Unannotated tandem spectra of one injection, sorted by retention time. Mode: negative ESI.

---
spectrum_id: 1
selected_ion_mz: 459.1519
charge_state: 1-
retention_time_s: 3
x: [459.151, 278.981, 245.091, 215.780, 215.753, 71.065]
I: [27, 4, 100, 18, 19, 3]

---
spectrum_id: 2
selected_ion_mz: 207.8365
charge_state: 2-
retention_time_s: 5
x: [219.020, 207.839, 176.859, 163.986, 163.846, 162.839, 159.860, 157.863, 127.869, 125.872]
I: [3, 5, 3, 3, 43, 42, 27, 15, 100, 53]

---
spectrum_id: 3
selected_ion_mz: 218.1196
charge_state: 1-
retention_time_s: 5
x: [215.960, 215.934, 181.897, 174.989, 172.867, 159.860, 128.878, 127.870]
I: [6, 5, 6, 3, 3, 29, 7, 100]

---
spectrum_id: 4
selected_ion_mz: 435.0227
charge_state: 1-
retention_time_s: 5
x: [435.023, 415.018, 395.011, 374.046, 367.020, 347.013, 327.005, 307.000, 60.924, 60.920]
I: [100, 2, 1, 1, 1, 3, 3, 1, 1, 1]

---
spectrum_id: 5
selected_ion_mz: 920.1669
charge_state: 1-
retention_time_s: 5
x: [920.153, 674.017, 365.893, 215.972, 72.920]
I: [12, 12, 13, 100, 9]

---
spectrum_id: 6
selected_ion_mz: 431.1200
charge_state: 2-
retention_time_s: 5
x: [435.006, 431.121, 411.005, 390.997, 231.075, 215.988, 215.961, 199.037, 173.058, 60.734]
I: [8, 14, 25, 10, 100, 13, 54, 80, 38, 11]

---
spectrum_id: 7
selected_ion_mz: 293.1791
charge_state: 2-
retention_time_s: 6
x: [293.180, 272.998, 252.990, 246.209, 219.018, 218.992, 164.836, 96.959, 69.040, 60.570]
I: [100, 3, 4, 2, 5, 4, 3, 52, 2, 2]

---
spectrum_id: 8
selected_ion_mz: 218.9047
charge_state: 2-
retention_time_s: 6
x: [202.888, 201.835, 199.000, 198.982, 184.876, 175.037, 174.989, 160.841, 129.867, 61.987]
I: [29, 96, 33, 43, 32, 37, 100, 57, 53, 55]

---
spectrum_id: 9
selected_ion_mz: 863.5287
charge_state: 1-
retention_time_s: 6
x: [524.909, 515.122, 403.419, 377.851, 323.775, 219.054, 219.028, 213.015, 170.062, 68.092]
I: [39, 38, 44, 39, 38, 100, 97, 69, 33, 33]

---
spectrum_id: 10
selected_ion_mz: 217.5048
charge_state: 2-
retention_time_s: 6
x: [219.022, 181.897, 172.993, 172.867, 159.860, 145.026, 128.877, 127.870, 125.872, 61.987]
I: [3, 8, 9, 4, 26, 5, 6, 100, 4, 3]

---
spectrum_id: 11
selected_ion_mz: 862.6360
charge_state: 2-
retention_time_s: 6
x: [791.495, 702.515, 702.394, 551.811, 390.641, 380.041, 213.015, 203.412, 158.871, 60.918]
I: [33, 64, 42, 34, 32, 30, 57, 33, 33, 100]

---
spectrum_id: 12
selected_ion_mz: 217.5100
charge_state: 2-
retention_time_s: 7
x: [215.265, 181.897, 172.992, 172.867, 159.860, 145.027, 128.877, 127.870, 125.872, 61.987]
I: [16, 8, 11, 3, 31, 5, 8, 100, 5, 3]

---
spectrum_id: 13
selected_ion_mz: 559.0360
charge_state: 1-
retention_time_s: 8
x: [559.036, 215.907, 203.217, 108.844]
I: [100, 2, 2, 2]

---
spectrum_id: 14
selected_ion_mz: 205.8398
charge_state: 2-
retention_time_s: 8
x: [205.841, 162.982, 161.849, 160.842, 157.862, 125.872]
I: [3, 3, 28, 30, 26, 100]

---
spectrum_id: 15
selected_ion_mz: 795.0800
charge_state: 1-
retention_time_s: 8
x: [795.086, 301.698, 218.058, 218.031, 213.014, 155.169, 64.065]
I: [100, 25, 62, 56, 26, 19, 19]

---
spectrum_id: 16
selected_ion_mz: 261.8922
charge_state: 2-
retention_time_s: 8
x: [279.858, 261.893, 246.869, 242.918, 228.902, 223.839, 219.845, 218.035, 160.842, 153.868]
I: [16, 60, 39, 21, 22, 60, 100, 22, 82, 16]

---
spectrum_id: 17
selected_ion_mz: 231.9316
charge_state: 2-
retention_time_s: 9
x: [187.942, 186.934, 181.897, 175.942, 159.859, 143.951, 127.869, 116.928, 115.920, 99.925]
I: [32, 29, 52, 68, 30, 33, 100, 32, 44, 63]

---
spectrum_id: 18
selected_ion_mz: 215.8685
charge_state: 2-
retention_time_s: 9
x: [170.871, 157.863, 126.881, 125.872]
I: [4, 28, 8, 100]

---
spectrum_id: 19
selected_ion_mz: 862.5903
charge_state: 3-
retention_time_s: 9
x: [637.293, 219.018]
I: [25, 100]

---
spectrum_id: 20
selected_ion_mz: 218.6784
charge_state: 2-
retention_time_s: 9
x: [217.027, 198.982, 174.989, 172.883, 159.859, 158.893, 128.878, 127.870, 61.987, 60.651]
I: [38, 11, 39, 12, 27, 10, 9, 100, 9, 9]

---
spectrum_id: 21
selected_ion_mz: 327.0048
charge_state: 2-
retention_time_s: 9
x: [327.005, 307.001, 286.992, 278.986, 260.137, 217.028, 217.002, 130.674, 73.145, 60.650]
I: [100, 24, 13, 3, 2, 11, 5, 2, 2, 3]

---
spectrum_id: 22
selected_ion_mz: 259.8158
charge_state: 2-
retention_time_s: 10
x: [259.816, 223.839, 221.842, 217.851, 217.293]
I: [3, 62, 100, 2, 6]

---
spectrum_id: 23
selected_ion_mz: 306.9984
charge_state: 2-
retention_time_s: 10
x: [307.000, 286.993, 266.987, 240.994, 229.685, 197.000, 132.506, 114.257, 96.959, 60.921]
I: [100, 27, 4, 2, 2, 3, 2, 3, 3, 6]

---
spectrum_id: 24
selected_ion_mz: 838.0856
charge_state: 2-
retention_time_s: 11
x: [838.087, 429.017, 424.889, 219.040, 190.222, 144.541, 124.218, 94.626, 60.569, 58.376]
I: [73, 40, 39, 100, 34, 35, 36, 39, 57, 34]

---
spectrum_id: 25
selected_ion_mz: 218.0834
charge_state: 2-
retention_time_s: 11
x: [181.897, 174.990, 172.867, 159.860, 128.878, 127.869]
I: [6, 3, 4, 30, 7, 100]

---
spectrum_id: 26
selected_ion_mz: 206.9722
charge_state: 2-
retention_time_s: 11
x: [206.972, 163.846, 162.982, 162.838, 159.859, 157.862, 127.869, 125.872, 118.992, 75.002]
I: [27, 27, 100, 23, 16, 9, 60, 35, 49, 6]

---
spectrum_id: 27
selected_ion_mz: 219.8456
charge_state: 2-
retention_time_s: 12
x: [219.846, 215.201, 215.175, 202.887, 201.880, 201.835, 184.876, 161.856, 160.842, 129.867]
I: [100, 1, 1, 2, 1, 2, 1, 1, 2, 2]

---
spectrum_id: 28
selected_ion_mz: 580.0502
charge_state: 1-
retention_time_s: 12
x: [580.050, 560.045, 559.035, 491.050, 367.035, 293.871, 204.982, 166.093, 60.922]
I: [100, 3, 2, 2, 10, 1, 1, 1, 2]

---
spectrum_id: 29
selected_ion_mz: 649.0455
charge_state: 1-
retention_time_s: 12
x: [649.046, 629.042, 580.051, 491.028, 435.023, 387.023, 367.018, 347.013, 213.015, 60.921]
I: [100, 3, 2, 2, 20, 2, 3, 3, 3, 4]

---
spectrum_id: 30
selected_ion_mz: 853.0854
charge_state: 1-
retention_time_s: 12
x: [853.090, 702.973, 213.015, 180.223, 134.824, 60.922, 60.919]
I: [100, 19, 22, 10, 13, 20, 12]

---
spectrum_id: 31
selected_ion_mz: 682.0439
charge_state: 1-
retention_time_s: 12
x: [682.044, 650.052, 572.723, 453.034, 239.011, 229.009, 213.014, 170.140, 143.011, 60.917]
I: [48, 11, 4, 100, 6, 6, 43, 4, 23, 10]

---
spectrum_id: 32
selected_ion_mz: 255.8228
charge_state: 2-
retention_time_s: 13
x: [219.845]
I: [100]

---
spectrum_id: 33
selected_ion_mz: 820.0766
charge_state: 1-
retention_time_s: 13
x: [820.075, 417.217, 347.276, 344.287, 293.330, 215.060, 150.897, 104.081, 60.927, 60.924]
I: [42, 7, 7, 7, 7, 100, 6, 6, 11, 15]

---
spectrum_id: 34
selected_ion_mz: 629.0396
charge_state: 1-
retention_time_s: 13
x: [629.039, 609.039, 477.857, 466.456, 327.247, 219.001]
I: [100, 2, 1, 1, 1, 5]

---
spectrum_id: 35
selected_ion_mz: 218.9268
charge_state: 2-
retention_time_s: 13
x: [201.879, 201.834, 198.982, 174.990, 161.857, 160.842, 129.866, 128.870, 127.870, 61.987]
I: [26, 58, 29, 64, 32, 79, 100, 28, 47, 29]

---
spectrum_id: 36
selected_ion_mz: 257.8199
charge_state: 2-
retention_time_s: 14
x: [257.819, 221.842, 219.846, 215.602]
I: [3, 100, 48, 4]

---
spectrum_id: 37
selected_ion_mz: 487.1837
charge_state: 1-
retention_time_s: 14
x: [487.184, 403.787, 301.707, 259.107, 173.058, 73.040, 60.921]
I: [55, 6, 11, 100, 11, 72, 18]

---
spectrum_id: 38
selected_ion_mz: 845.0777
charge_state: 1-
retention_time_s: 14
x: [845.079, 739.242, 215.793, 215.767, 94.120, 82.962, 59.075]
I: [40, 14, 54, 100, 11, 12, 12]

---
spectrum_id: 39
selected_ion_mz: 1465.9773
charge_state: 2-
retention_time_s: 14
x: [1287.301, 1161.268, 709.190, 370.889]
I: [32, 29, 100, 27]

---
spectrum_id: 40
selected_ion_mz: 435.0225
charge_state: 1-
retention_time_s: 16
x: [435.023, 415.020, 395.009, 367.018, 347.013, 327.006, 215.991, 215.964]
I: [100, 3, 1, 1, 2, 3, 4, 2]

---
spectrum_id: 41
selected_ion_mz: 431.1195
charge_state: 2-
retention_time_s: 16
x: [431.118, 411.005, 390.994, 301.702, 231.075, 215.993, 215.957, 215.927, 199.037, 173.058]
I: [13, 20, 13, 16, 100, 20, 30, 9, 57, 44]

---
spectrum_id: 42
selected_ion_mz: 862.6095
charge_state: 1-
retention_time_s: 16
x: [522.508, 219.103, 219.076, 213.016]
I: [40, 100, 84, 67]

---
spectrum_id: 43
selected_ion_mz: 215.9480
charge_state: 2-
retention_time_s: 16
x: [219.087, 170.870, 157.862, 126.881, 125.872, 122.893]
I: [2, 4, 29, 8, 100, 2]

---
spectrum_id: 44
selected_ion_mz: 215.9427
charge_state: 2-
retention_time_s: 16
x: [170.871, 157.862, 126.880, 125.872]
I: [5, 31, 8, 100]

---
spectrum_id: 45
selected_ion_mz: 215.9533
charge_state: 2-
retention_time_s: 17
x: [170.871, 157.863, 126.881, 125.872, 122.893]
I: [4, 31, 7, 100, 2]

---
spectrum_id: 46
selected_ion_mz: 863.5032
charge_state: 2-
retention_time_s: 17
x: [702.221, 301.703, 163.286, 140.346, 119.067, 60.919]
I: [51, 100, 25, 28, 31, 79]

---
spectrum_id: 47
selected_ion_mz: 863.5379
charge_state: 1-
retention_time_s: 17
x: [754.227, 702.227, 213.015, 180.098, 60.920]
I: [50, 100, 96, 44, 85]

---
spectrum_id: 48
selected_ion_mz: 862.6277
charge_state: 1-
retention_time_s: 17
x: [489.346, 219.018, 218.994, 213.014]
I: [59, 86, 100, 99]

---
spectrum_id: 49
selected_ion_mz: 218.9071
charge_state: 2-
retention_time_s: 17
x: [202.886, 201.835, 198.981, 184.877, 175.037, 174.989, 170.986, 160.841, 129.867, 127.870]
I: [36, 61, 44, 34, 36, 100, 29, 68, 89, 46]

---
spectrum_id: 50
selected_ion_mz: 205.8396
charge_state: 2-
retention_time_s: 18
x: [205.840, 162.982, 161.849, 160.842, 157.862, 125.872, 123.877]
I: [4, 4, 28, 29, 28, 100, 2]

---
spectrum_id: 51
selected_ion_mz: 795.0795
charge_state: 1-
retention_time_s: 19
x: [795.082, 177.912, 110.108, 73.029]
I: [100, 24, 20, 19]

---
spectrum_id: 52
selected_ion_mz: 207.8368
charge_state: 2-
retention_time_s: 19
x: [217.506, 207.838, 163.986, 163.846, 162.839, 159.860, 157.863, 127.870, 125.872]
I: [4, 4, 3, 38, 40, 25, 13, 100, 51]

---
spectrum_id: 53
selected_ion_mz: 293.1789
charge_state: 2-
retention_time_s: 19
x: [293.180, 272.995, 252.991, 215.258, 209.004, 164.836, 96.959, 90.073, 69.736, 60.855]
I: [100, 2, 2, 23, 2, 3, 48, 2, 2, 3]

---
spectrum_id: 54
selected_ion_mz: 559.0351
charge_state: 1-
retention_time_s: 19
x: [559.036, 215.259, 215.233, 109.976, 78.075]
I: [100, 20, 8, 2, 2]

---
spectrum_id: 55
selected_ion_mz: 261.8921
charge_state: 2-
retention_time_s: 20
x: [279.857, 261.892, 246.869, 242.919, 228.903, 225.837, 223.840, 219.845, 202.888, 160.842]
I: [15, 46, 36, 21, 22, 10, 59, 100, 11, 38]

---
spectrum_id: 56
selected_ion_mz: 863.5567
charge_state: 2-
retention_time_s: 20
x: [251.905, 247.557, 219.040, 219.015, 213.015, 148.144, 91.111, 64.933, 62.619, 60.570]
I: [43, 39, 97, 87, 91, 47, 37, 47, 39, 100]

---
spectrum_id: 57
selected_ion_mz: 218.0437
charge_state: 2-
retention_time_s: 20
x: [181.897, 174.989, 172.867, 159.860, 128.878, 127.869, 60.921]
I: [6, 2, 3, 31, 8, 100, 3]

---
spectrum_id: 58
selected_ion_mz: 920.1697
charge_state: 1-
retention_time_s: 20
x: [392.331, 218.761, 138.027, 77.096, 74.013]
I: [40, 100, 34, 30, 32]

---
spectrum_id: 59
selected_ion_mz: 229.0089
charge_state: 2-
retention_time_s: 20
x: [229.010, 218.751, 218.725, 204.885, 202.887, 182.955, 181.897, 157.862, 125.873, 80.916]
I: [100, 3, 2, 4, 3, 2, 10, 4, 10, 29]

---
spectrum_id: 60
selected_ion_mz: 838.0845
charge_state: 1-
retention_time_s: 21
x: [712.058, 711.911, 411.420, 296.820, 61.987, 61.067, 60.929]
I: [100, 77, 51, 43, 57, 40, 79]

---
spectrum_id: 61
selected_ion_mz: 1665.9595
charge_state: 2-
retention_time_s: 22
x: [349.454, 219.017]
I: [31, 100]

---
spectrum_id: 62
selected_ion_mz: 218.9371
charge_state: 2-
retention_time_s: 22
x: [202.887, 201.880, 201.834, 198.982, 174.990, 161.856, 160.841, 129.867, 128.869, 127.870]
I: [38, 30, 85, 33, 89, 29, 87, 100, 32, 45]

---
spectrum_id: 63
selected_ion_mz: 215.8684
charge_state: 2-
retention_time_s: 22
x: [170.870, 157.862, 126.880, 125.872]
I: [4, 28, 10, 100]

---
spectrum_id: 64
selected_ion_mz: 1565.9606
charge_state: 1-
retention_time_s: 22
x: [930.897, 710.906, 502.057, 413.561, 385.566, 229.608, 152.042]
I: [28, 100, 26, 32, 28, 27, 28]

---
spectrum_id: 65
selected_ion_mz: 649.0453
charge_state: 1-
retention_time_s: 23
x: [649.046, 629.044, 580.050, 435.024, 387.025, 367.019, 347.013, 213.014, 98.137, 60.922]
I: [100, 3, 2, 22, 2, 3, 2, 4, 2, 4]

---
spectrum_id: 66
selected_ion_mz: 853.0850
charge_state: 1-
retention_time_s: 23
x: [853.089, 816.655, 447.889, 215.202, 215.176, 213.015, 177.207]
I: [82, 11, 11, 46, 100, 15, 11]

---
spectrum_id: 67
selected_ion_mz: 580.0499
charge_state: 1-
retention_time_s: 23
x: [580.050, 560.046, 559.035, 549.385, 491.048, 471.031, 367.036, 240.962, 60.922, 55.917]
I: [100, 2, 2, 1, 1, 1, 7, 1, 2, 1]

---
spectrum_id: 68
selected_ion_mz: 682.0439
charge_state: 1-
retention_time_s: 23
x: [682.043, 650.051, 453.033, 239.010, 217.029, 213.014, 143.011, 92.995]
I: [56, 8, 100, 8, 37, 38, 24, 4]

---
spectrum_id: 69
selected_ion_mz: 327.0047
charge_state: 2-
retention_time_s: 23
x: [327.006, 307.001, 286.993, 222.029, 217.015, 149.359, 136.909, 113.991, 105.676, 60.652]
I: [100, 22, 7, 2, 13, 2, 2, 2, 2, 4]

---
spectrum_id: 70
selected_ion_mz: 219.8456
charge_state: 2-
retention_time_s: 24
x: [219.845, 202.887, 201.879, 201.834, 184.876, 161.857, 160.842, 129.867]
I: [100, 2, 1, 2, 1, 1, 3, 3]

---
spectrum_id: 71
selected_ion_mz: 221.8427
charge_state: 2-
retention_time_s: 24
x: [221.843, 218.148, 204.884, 203.831, 202.887, 186.873, 184.877, 176.837, 162.839, 123.901]
I: [100, 1, 1, 2, 1, 1, 1, 3, 5, 1]

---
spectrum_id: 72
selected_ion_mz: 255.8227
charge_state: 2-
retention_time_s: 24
x: [219.845]
I: [100]

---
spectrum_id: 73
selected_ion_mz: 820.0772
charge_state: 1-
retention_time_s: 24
x: [820.074, 425.921, 287.862, 216.844, 215.053, 73.035, 60.927, 60.924]
I: [47, 7, 6, 6, 100, 6, 11, 11]

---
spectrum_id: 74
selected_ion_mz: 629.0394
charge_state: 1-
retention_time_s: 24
x: [629.040, 609.034, 538.650, 481.002, 215.051, 215.025, 63.948, 60.923]
I: [100, 3, 1, 2, 19, 5, 1, 4]

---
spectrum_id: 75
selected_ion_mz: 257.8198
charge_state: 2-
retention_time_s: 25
x: [257.820, 221.842, 219.846]
I: [3, 100, 47]

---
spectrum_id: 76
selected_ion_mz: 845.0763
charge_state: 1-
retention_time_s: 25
x: [845.074, 791.130, 743.270, 446.296, 382.949, 352.753, 345.898, 301.704, 289.098, 274.023]
I: [100, 36, 42, 37, 37, 38, 37, 63, 35, 34]

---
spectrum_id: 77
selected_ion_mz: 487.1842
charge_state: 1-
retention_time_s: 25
x: [487.182, 426.980, 301.709, 282.200, 259.107, 219.039, 219.014, 173.057, 73.040, 51.025]
I: [58, 8, 7, 7, 100, 20, 13, 14, 75, 6]

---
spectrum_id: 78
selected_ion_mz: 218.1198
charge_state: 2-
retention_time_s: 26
x: [215.768, 181.897, 172.868, 159.860, 128.878, 127.869]
I: [6, 4, 4, 31, 7, 100]

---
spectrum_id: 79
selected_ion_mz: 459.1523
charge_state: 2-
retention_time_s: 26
x: [459.151, 419.010, 245.091, 215.779, 215.753, 160.841, 147.945, 136.719, 60.760, 60.637]
I: [23, 4, 100, 18, 17, 5, 4, 3, 6, 3]

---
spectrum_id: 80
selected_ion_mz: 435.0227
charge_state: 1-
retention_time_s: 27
x: [435.023, 415.016, 395.010, 374.987, 347.011, 337.048, 327.005, 314.162, 174.003]
I: [100, 2, 1, 1, 2, 1, 2, 1, 1]

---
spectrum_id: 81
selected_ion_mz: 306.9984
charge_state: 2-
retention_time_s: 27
x: [307.000, 301.658, 286.992, 266.986, 236.994, 218.987, 217.315, 217.285, 96.959, 60.926]
I: [100, 4, 24, 5, 3, 3, 4, 11, 3, 4]

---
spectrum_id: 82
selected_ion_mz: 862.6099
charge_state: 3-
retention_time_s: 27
x: [2139.060, 737.450, 329.008, 322.165, 296.294, 219.970, 219.104, 219.078]
I: [40, 32, 32, 28, 45, 27, 59, 100]

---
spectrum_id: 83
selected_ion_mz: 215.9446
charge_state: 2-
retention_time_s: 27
x: [219.085, 170.871, 157.863, 126.880, 125.872]
I: [2, 4, 28, 9, 100]

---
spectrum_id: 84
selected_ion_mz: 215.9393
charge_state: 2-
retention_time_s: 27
x: [170.871, 157.863, 126.881, 125.872, 122.894]
I: [4, 29, 9, 100, 2]

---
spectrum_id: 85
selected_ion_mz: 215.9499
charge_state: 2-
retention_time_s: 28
x: [170.870, 157.863, 126.881, 125.872, 122.893]
I: [4, 30, 8, 100, 2]

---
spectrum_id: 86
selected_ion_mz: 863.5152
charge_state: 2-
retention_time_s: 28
x: [318.315, 301.703, 296.374, 223.131, 220.050, 219.017, 218.992, 213.013, 61.307, 60.571]
I: [36, 36, 30, 30, 31, 100, 65, 81, 30, 52]

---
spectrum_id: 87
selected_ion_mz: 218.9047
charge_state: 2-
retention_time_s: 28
x: [201.880, 201.836, 199.000, 198.982, 175.038, 174.989, 160.842, 129.866, 128.870, 127.869]
I: [39, 89, 36, 45, 38, 100, 85, 99, 61, 61]

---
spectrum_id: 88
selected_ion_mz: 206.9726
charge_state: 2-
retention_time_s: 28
x: [206.972, 163.846, 162.982, 162.838, 159.860, 157.863, 127.870, 125.872, 118.992, 75.002]
I: [27, 23, 100, 19, 14, 7, 52, 28, 50, 5]

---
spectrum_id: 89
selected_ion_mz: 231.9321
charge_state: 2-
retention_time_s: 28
x: [187.942, 181.897, 175.941, 159.860, 134.865, 134.047, 127.869, 116.928, 115.920, 99.925]
I: [23, 41, 39, 29, 27, 21, 100, 25, 25, 35]

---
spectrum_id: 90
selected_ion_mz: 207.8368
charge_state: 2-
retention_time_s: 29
x: [207.838, 163.985, 163.847, 162.839, 159.860, 157.862, 127.869, 125.872]
I: [5, 3, 40, 45, 30, 15, 100, 53]

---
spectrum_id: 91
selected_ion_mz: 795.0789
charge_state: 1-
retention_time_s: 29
x: [795.077, 771.132, 686.565, 616.547, 293.022, 213.016, 104.851]
I: [100, 27, 25, 34, 22, 27, 21]

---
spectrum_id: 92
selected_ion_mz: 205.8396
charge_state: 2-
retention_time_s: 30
x: [217.503, 205.840, 162.982, 161.850, 160.842, 157.863, 125.872, 123.877]
I: [2, 3, 3, 27, 27, 26, 100, 2]

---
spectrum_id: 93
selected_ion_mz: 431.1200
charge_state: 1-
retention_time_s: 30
x: [431.121, 411.003, 390.994, 231.075, 215.974, 215.948, 199.037, 173.058, 162.839, 160.842]
I: [20, 30, 12, 100, 56, 12, 76, 55, 9, 9]

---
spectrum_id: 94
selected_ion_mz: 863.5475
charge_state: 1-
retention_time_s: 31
x: [834.972, 737.983, 702.647, 602.298, 301.705, 213.014, 60.924, 60.920]
I: [30, 29, 61, 28, 100, 53, 57, 56]

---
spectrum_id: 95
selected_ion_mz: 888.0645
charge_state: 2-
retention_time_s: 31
x: [888.065, 744.093, 730.912, 702.911, 153.252, 115.792, 90.900]
I: [53, 46, 48, 100, 45, 34, 37]

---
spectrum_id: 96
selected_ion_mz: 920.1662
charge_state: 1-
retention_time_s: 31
x: [218.997, 136.062, 102.894, 91.872]
I: [100, 25, 25, 23]

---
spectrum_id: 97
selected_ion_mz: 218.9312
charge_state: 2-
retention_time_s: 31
x: [201.880, 201.835, 198.982, 174.990, 161.857, 160.841, 129.866, 128.870, 127.869, 61.987]
I: [33, 74, 33, 92, 34, 85, 100, 44, 46, 27]

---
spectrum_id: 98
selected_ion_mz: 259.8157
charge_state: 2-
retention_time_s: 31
x: [223.839, 221.842, 218.085, 218.058, 217.849, 203.832, 60.599]
I: [62, 100, 5, 5, 2, 2, 3]

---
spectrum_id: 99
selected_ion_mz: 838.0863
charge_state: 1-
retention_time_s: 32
x: [838.076, 717.758, 712.456, 494.571, 309.841, 224.971, 214.978, 67.972, 60.931, 60.928]
I: [38, 29, 100, 24, 24, 23, 27, 24, 40, 38]

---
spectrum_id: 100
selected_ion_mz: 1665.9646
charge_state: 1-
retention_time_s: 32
x: [1269.957, 759.329, 757.081, 330.870, 234.345, 218.043]
I: [18, 20, 19, 17, 19, 100]

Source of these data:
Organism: Danio rerio
Mass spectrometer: Thermo Q Exactive HF-X Orbitrap
Study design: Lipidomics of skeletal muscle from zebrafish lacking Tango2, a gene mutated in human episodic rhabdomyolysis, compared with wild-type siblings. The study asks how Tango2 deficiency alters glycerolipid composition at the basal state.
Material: muscle
Genotype: wild type
Method: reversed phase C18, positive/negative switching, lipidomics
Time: 4 weeks
Sample: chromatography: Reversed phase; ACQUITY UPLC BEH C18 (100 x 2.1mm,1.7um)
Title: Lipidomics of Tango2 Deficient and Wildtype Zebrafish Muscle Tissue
